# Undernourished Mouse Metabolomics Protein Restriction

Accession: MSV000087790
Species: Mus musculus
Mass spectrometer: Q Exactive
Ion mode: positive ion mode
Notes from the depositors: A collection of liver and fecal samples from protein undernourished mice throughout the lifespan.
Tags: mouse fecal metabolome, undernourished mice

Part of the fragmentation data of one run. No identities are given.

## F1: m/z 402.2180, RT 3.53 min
202.1102:100%  402.2174:90%  145.0516:45%  123.1186:31%  81.0709:24%  84.0818:22%  102.0927:12%  99.0452:11%  101.0249:10%  110.0727:10%  70.0662:8%  86.0974:7%  72.0818:7%  58.0662:7%  228.1255:6%  223.2389:4%  57.0710:4%  69.0711:4%  133.9425:4%  56.9276:3%  85.0243:3%

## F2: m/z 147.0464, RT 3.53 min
119.0508:100%  147.0461:81%  91.0555:62%  123.9663:9%  64.9282:5%  65.0396:3%

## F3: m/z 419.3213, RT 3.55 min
71.0865:100%  149.0252:94%  57.0709:50%  85.1023:46%  70.0662:12%  159.0940:6%  86.0975:6%  381.8928:5%  228.9349:5%  127.1492:5%  127.0884:4%  106.9027:4%

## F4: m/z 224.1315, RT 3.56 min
224.1310:100%  93.0711:70%  165.0569:39%  79.0553:23%  121.0663:23%  91.0555:16%  58.0661:13%  119.0506:9%  60.0818:7%  200.9745:4%  105.0462:4%  95.0503:3%  103.0555:3%  155.9767:3%  77.0397:2%  149.0518:2%  159.9718:2%  141.9611:2%  53.0395:2%  96.9385:2%  148.0493:2%  115.0770:2%  177.9588:1%

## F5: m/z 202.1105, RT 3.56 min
85.0659:100%  76.0402:13%  202.1101:11%  127.0769:10%  81.0709:7%  67.0553:5%  156.1033:5%  109.0668:4%  184.0987:4%  57.0709:4%  135.8649:2%  118.1186:2%

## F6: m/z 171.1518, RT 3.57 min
171.1516:100%  72.0454:85%  89.0721:78%  148.9792:45%  83.0866:31%  55.0552:24%  89.9411:23%  130.9683:21%  153.0935:12%  107.9517:11%  111.0821:9%  93.0712:8%  107.0871:7%  111.0456:7%  135.0819:6%  67.0553:6%  79.0552:5%  153.0564:5%  71.9302:4%  95.0504:4%  97.0659:4%  147.1598:3%

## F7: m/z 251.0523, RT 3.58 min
147.0573:100%  251.0517:85%  120.0461:50%  88.0404:49%  205.0459:19%  178.0347:11%  164.0187:10%  91.0554:9%  76.0223:7%  58.9960:7%  120.0832:7%  86.9909:6%  122.0293:6%  105.9971:6%

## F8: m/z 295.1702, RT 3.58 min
136.0776:100%  91.0554:20%  119.0507:16%  295.1684:7%  86.0974:5%  164.0399:5%  120.0824:3%  231.1161:3%  122.0287:2%  132.1040:2%

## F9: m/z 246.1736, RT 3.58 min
85.0295:100%  246.1734:38%  86.0975:26%  60.0567:20%  87.1009:14%  187.0991:12%  60.0818:6%  72.0565:4%  57.0709:2%  85.0659:2%  70.0744:2%

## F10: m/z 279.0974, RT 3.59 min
279.0968:100%  149.0253:62%  219.0596:40%  201.0493:28%  149.0760:6%  173.0539:5%  57.0709:3%  261.1308:2%  64.8963:2%  72.8796:2%

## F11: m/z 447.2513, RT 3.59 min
72.0817:100%  219.1368:39%  201.1261:38%  229.1214:34%  86.0975:26%  102.0564:21%  132.1038:18%  60.0454:17%  173.1308:9%  84.0456:9%  55.0552:8%  316.1535:5%  183.1155:5%  126.0566:4%  199.0732:4%  348.1822:3%  447.2489:3%  70.0660:3%  429.2411:3%  189.0894:3%  71.0863:2%  85.1026:2%  197.7858:2%

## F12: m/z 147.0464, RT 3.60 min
119.0508:100%  147.0461:86%  91.0555:65%  123.9661:6%  65.0396:5%  64.9282:2%

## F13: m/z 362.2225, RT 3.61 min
362.2216:100%  85.0296:62%  95.0867:54%  165.0929:23%  137.0981:22%  60.0818:18%  109.1026:13%  81.0709:10%  58.0661:10%  102.0927:8%  239.1317:8%  139.0773:8%  201.1147:8%  84.0820:8%  67.0552:6%  119.0875:6%  70.0661:6%  94.9177:5%  84.0344:5%  95.0500:4%  88.1233:4%  84.9917:4%

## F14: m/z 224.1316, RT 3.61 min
224.1310:100%  93.0712:59%  165.0569:34%  121.0664:21%  79.0553:21%  91.0555:15%  58.0661:10%  119.0509:8%  60.0817:7%  149.0519:6%  147.0460:5%  200.9746:4%  95.0503:4%  155.9768:4%  105.0460:3%  103.0556:3%  113.9658:2%  77.0395:2%  159.9707:2%  165.9683:1%  141.9600:1%  124.1668:1%  189.1147:1%

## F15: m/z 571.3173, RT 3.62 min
70.0661:100%  230.1167:87%  215.1408:23%  86.0975:21%  72.0818:21%  243.1377:11%  213.0903:10%  133.0629:10%  102.0562:9%  197.1312:7%  84.0456:7%  129.0676:5%  329.1845:5%  170.1197:4%  324.1986:4%  185.8573:3%  51.0430:3%

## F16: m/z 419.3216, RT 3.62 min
71.0865:100%  149.0255:75%  85.1023:54%  57.0709:45%  137.9588:5%  144.0114:5%  166.0131:5%  243.7266:4%  62.0044:4%

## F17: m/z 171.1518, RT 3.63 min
171.1514:100%  72.0454:94%  89.0721:86%  148.9791:55%  130.9684:33%  83.0866:31%  89.9411:28%  55.0552:25%  107.9517:18%  111.0455:13%  153.0930:10%  111.0820:8%  125.9623:7%  93.0709:7%  71.9304:7%  125.0616:6%  107.0872:5%  72.9379:4%  153.0556:4%  81.0709:4%  85.0293:4%  125.0981:4%  79.0554:4%  107.0508:4%  91.9296:3%  135.0832:3%  95.0726:3%

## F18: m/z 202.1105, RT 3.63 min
85.0660:100%  202.1102:16%  76.0404:15%  127.0770:10%  184.0992:8%  156.1041:7%  57.0709:6%  81.0709:5%  67.0552:4%  159.0699:4%  109.0665:4%  91.1120:2%  79.0553:2%

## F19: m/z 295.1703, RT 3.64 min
136.0776:100%  91.0555:20%  164.0395:19%  119.0508:14%  295.1675:9%  122.0292:8%  231.1153:6%  86.0974:4%  250.1139:4%  76.0223:2%

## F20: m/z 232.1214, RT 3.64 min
130.0516:100%  148.0622:96%  57.0709:92%  84.0455:83%  102.0562:39%  85.0660:28%  232.1217:9%  109.0661:7%  174.1304:7%  174.9430:6%  152.1012:5%  113.9481:5%

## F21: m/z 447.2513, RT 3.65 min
72.0817:100%  219.1368:39%  201.1258:33%  229.1210:32%  86.0975:23%  102.0563:20%  60.0454:19%  132.1037:18%  84.0457:9%  55.0552:7%  316.1543:6%  173.1310:6%  429.2394:5%  126.0566:5%  447.2463:3%  199.0739:3%  171.0798:3%  84.0817:3%  145.0512:2%  266.1541:2%  183.1160:2%

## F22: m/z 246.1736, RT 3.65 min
85.0296:100%  246.1734:43%  86.0976:14%  187.0992:12%  87.1009:9%  60.0818:8%  60.0567:7%  57.0709:3%  85.0660:3%

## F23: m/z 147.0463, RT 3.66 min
119.0509:100%  147.0462:83%  91.0555:64%  123.9661:20%  64.9283:7%  65.0395:5%  105.9551:2%

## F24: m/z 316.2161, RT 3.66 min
102.0928:100%  316.2162:52%  123.1185:17%  81.0711:16%  84.0820:11%  72.0817:8%  115.0406:6%  62.0611:6%  128.1089:5%  86.0975:5%  67.0551:4%  58.0661:3%  121.1027:3%  203.1304:3%  128.0127:2%  199.1465:2%  163.8531:2%  69.0710:2%

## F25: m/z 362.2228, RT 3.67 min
362.2221:100%  85.0296:70%  95.0869:57%  165.0937:23%  60.0818:22%  239.1309:19%  137.0977:14%  109.1029:11%  72.0816:8%  67.0552:8%  155.1095:7%  139.0776:7%  58.0662:7%  181.1352:6%  183.1046:6%  311.7543:6%  348.9984:6%  110.0999:5%  113.1017:5%

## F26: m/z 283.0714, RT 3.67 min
107.0505:100%  173.0653:42%  85.0294:38%  79.0553:33%  135.0458:31%  219.0715:23%  159.0496:21%  201.0606:20%  153.0570:20%  171.0675:17%  125.0613:15%  83.0502:12%  113.0436:7%  87.0273:7%  97.0662:6%  95.0506:6%  265.0584:6%  187.2103:5%

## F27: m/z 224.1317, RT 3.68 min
224.1310:100%  93.0711:71%  165.0568:47%  121.0664:24%  79.0553:23%  91.0554:20%  58.0661:17%  119.0507:12%  60.0818:9%  113.9653:3%  103.0556:3%  95.0501:3%  155.9767:3%  105.0461:3%  53.0395:3%  77.0395:3%  159.9707:3%  200.9744:3%  141.9611:2%  177.9578:2%

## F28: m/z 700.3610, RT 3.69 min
70.0661:100%  230.1165:89%  86.0975:46%  102.0564:26%  84.0455:23%  259.0959:21%  372.1817:20%  231.1003:20%  213.0895:16%  241.0853:14%  72.0817:13%  471.2503:12%  354.1706:9%  133.0624:9%  195.0788:9%  167.0837:8%  129.0674:5%  69.0709:4%  329.1841:4%  425.2455:3%  168.0676:3%  294.8193:2%  55.0554:2%  346.0262:2%

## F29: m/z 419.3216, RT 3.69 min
71.0865:100%  149.0253:76%  57.0709:50%  85.1023:43%  86.0975:11%  127.1502:6%  159.0519:5%  104.0145:5%  203.8186:5%

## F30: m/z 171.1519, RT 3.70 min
171.1514:100%  89.0721:100%  72.0453:99%  148.9790:45%  83.0866:30%  130.9682:29%  89.9412:25%  55.0552:22%  111.0455:17%  107.9520:12%  153.0567:9%  71.9303:7%  125.0617:5%  125.0973:5%  132.1365:4%  81.0712:4%  153.0937:4%  93.0713:4%  69.0706:4%  126.0792:3%  62.0346:3%

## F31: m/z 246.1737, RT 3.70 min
85.0296:100%  246.1732:42%  187.0990:11%  60.0818:7%  57.0710:4%  85.0659:3%

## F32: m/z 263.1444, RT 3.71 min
157.0782:100%  175.0890:61%  158.0623:39%  130.0670:36%  120.0825:26%  221.0950:25%  203.0842:24%  116.0722:22%  245.0951:14%  132.0462:13%  217.0999:10%  70.0661:8%  104.0543:7%  263.1422:5%  56.0505:3%  94.0665:3%  199.0895:2%

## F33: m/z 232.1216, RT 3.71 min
84.0456:100%  148.0625:89%  130.0517:81%  57.0709:54%  102.0566:43%  85.0659:27%  174.1302:7%  184.2384:5%

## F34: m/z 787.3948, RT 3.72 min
70.0661:100%  230.1167:73%  217.0849:64%  189.0893:52%  459.2140:34%  558.2832:33%  102.0563:31%  126.0565:28%  346.1273:25%  154.0522:19%  86.0977:17%  84.0455:15%  60.0454:15%  72.0818:14%  530.2870:11%  171.0783:9%  199.0737:9%  329.1864:7%  540.2729:7%  509.1209:6%  213.0891:6%  243.1366:5%  241.0851:5%  87.0567:5%  463.2466:5%  103.0757:5%  347.6791:5%  242.8872:5%  63.9233:4%  56.0500:4%

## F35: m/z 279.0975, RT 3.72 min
279.0970:100%  149.0254:62%  219.0597:35%  201.0492:28%  57.0709:5%  173.0532:4%  95.0616:2%  159.9987:2%  83.0956:2%  115.8593:2%

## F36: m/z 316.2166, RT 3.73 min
102.0927:100%  316.2161:56%  123.1183:15%  81.0709:15%  84.0817:7%  115.0406:6%  62.0613:5%  121.1028:5%  204.1330:4%  86.0974:4%  67.0553:3%  95.0871:3%  99.0376:3%  126.9415:3%  108.0876:3%  66.9655:3%  62.9742:3%  50.0633:3%

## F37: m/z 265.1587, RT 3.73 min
130.0517:100%  72.0817:77%  84.0455:49%  91.0554:29%  136.0777:15%  129.0676:13%  147.0786:11%  166.0885:10%  120.0825:8%  83.0615:7%  265.1582:7%  55.0553:5%  157.0780:5%  248.0953:4%  101.0723:4%  158.0818:3%  177.0948:3%  193.8113:3%  164.9325:3%

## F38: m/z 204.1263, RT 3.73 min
109.0663:100%  169.0881:67%  123.0819:31%  81.0710:29%  141.0926:11%  111.0455:9%  187.0993:8%  127.0769:6%  95.0867:5%  99.0818:5%  79.0553:5%  117.0202:3%  115.9266:3%  120.0128:2%  73.0462:2%

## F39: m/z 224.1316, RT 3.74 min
224.1311:100%  93.0712:71%  165.0569:35%  79.0553:23%  121.0664:22%  91.0554:18%  58.0661:14%  60.0818:9%  119.0510:7%  155.9768:4%  200.9749:4%  95.0507:3%  105.0464:3%  53.0397:3%  159.9714:3%  113.9654:2%  103.0557:2%  141.9608:2%  77.0396:2%  137.9663:2%

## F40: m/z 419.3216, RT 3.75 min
71.0865:100%  149.0253:83%  85.1024:50%  57.0709:50%  339.2326:16%  127.1497:9%  171.0789:9%  70.0660:7%  259.9323:6%  84.0820:6%
